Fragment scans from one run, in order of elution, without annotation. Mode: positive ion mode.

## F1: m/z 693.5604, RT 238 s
**top, above 70% of base peak** 693.564
**low, below 10%** 59.047 59.059 74.098 97.097 102.129 109.028 119.091 277.186 323.727 342.302 349.255 410.408 455.298 482.412 514.193 591.353 678.715

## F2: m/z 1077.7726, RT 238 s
**top, above 70% of base peak** 1077.772
**low, below 10%** 339.013 416.418 448.103 786.507 856.720 902.613 915.715 916.196 934.783 952.479 1074.592

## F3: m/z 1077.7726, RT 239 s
**top, above 70% of base peak** 1077.781
**mid, 10-30%** 915.724
**low, below 10%** 86.983 101.065 158.958 173.130 261.164 628.401 915.778 917.734 917.767 943.985 963.910 1019.603 1060.774 1072.281 1073.663 1076.259

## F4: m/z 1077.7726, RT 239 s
**top, above 70% of base peak** 1077.769
**mid, 10-30%** 59.058 358.308 627.398 700.544 794.477 897.694 915.722 916.480 916.727 943.983
**low, below 10%** 147.091 152.055 414.305 686.430 749.633 751.688 1050.215

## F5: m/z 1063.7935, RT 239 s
**top, above 70% of base peak** 1063.793
**low, below 10%** 684.946 902.734 1056.937 1060.527

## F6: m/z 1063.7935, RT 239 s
**top, above 70% of base peak** 1063.799
**mid, 10-30%** 948.524
**low, below 10%** 561.420 656.417 672.424 836.571 895.756 901.726 902.755 924.654 929.399 953.365 962.816 963.426 971.796 1005.706 1017.059

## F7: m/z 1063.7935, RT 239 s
**top, above 70% of base peak** 1063.798
**high, 30-70%** 901.745
**mid, 10-30%** 367.955 385.232 902.740 904.657
**low, below 10%** 88.932 643.478 849.348 902.662 903.846 1022.675 1062.277

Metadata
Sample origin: Antarctic bacteria
Acquired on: Agilent QTOF
Data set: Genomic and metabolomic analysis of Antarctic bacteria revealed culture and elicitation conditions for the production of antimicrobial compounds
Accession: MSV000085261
